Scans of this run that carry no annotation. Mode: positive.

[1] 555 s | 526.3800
++++ over 50%	507.453 508.451
+++ 15 to 50%	184.081
++ 4 to 15%	185.085 186.072 506.503

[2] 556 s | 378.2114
++++ over 50%	99.105 115.076 157.028 359.328 360.331 361.198
+++ 15 to 50%	101.121 113.093 141.176 248.119 289.332 318.273 332.300 343.345
++ 4 to 15%	109.105 117.117 121.146 125.127 137.177 139.161 151.165 159.108 171.139 179.206 196.186 220.266 222.268 231.284 263.331 265.085 315.165 317.354 320.314 327.135 336.303 350.148

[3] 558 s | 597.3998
++++ over 50%	219.152
++ 4 to 15%	524.296 579.723 580.394
+ up to 4%	203.231 578.671

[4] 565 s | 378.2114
++++ over 50%	97.045 99.135 113.048 123.040 157.135 360.287 361.212
+++ 15 to 50%	85.081 95.125 101.102 111.124 115.030 131.056 137.160 141.084 151.177 193.130 195.250 231.191 248.165 318.152 319.325 332.232 333.312 336.415 342.367 343.197 359.349
++ 4 to 15%	127.115 142.077 155.106 169.145 171.204 221.237 295.234 315.282

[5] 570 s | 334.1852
++++ over 50%	316.220 317.171
+++ 15 to 50%	97.072 99.121 101.101 109.120 111.137 113.056 149.041 157.088 169.092 171.041 215.177 274.189 299.208
++ 4 to 15%	115.108 123.033 125.121 129.059 139.154 141.166 151.165 155.162 167.097 202.191 203.166 204.143 229.220 243.178 246.216 257.162 267.288 271.250 288.273 292.264 298.126

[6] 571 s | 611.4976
++++ over 50%	123.041 151.075
+++ 15 to 50%	137.057 152.078 181.083 193.083 195.099 209.078 237.109 267.119 283.262 295.151 355.068 356.069 367.174 473.342 526.283
++ 4 to 15%	95.085 179.068 179.105 221.116 223.094 251.124 253.104 265.105 307.152 309.131 309.168 309.280 311.291 323.147 325.162 339.178 418.373 465.238 483.375

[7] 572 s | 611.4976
++++ over 50%	418.387 558.502 593.464
+++ 15 to 50%	283.267 309.276 355.112 356.184 367.251 381.123 417.426 473.424 481.290 523.387 526.336 551.396 553.370 567.397 579.477 592.500 594.446
++ 4 to 15%	251.226 253.123 267.298 281.178 295.209 307.175 311.299 339.186 351.293 353.203 423.376 425.317 437.342 479.306 537.443 576.586

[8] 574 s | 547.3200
++++ over 50%	529.462
+++ 15 to 50%	487.350 528.590 530.384
++ 4 to 15%	309.318 359.157 417.380 433.046 445.301 449.325 459.392 473.329 485.314 488.427 489.317 501.488 503.211 511.381 512.366
+ up to 4%	265.123 269.253 271.214 303.277 323.298 325.214 343.287 355.272 377.302 389.302 403.328 419.459 431.380 447.268 470.396 471.482 515.491

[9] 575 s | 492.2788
++++ over 50%	473.396 474.391
+++ 15 to 50%	432.296 457.315 475.258
++ 4 to 15%	111.052 113.113 115.057 123.124 125.035 139.077 141.101 153.085 157.116 165.174 181.227 279.285 361.406 362.345 392.425 403.387 404.424 417.141 429.417 430.403 431.385 433.368 434.385 441.363 445.285 446.209 447.270 455.434 456.436 483.346 483.997

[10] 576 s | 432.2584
++++ over 50%	415.384
+++ 15 to 50%	416.285
++ 4 to 15%	275.335 319.182 321.050 322.930 345.318 373.237 375.292 387.466 397.394 398.326 405.363
+ up to 4%	123.098 127.146 247.172 263.218 277.269 279.325 289.242 303.228 305.280 313.330 333.221 355.375 359.373 382.380 389.385 391.316 424.681

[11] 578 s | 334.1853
++++ over 50%	316.256 317.183
+++ 15 to 50%	97.096 101.086 109.103 113.122 115.120 123.119 149.113 157.089 169.049 171.113 215.148 274.207 299.167
++ 4 to 15%	111.085 125.154 127.096 131.095 138.907 143.147 155.168 167.184 174.224 175.079 178.953 183.212 204.191 220.241 229.179 257.225 260.166 267.204 275.041 292.170 306.301

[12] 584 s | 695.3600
++++ over 50%	565.353 635.411 677.466
+++ 15 to 50%	293.200 309.201 325.163 334.971 363.202 365.264 391.142 393.131 407.180 409.367 437.324 449.538 451.319 463.271 465.313 507.304 523.219 535.368 575.566 581.315 595.411 597.436 605.483 607.406 621.400 634.389 637.460 651.335 659.582 663.447 676.706 678.448 686.390

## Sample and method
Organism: Homo sapiens
Acquired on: LTQ Velos ETD
Method: LC-MS/MS lipidomics, positive mode
Material: blood plasma
Title: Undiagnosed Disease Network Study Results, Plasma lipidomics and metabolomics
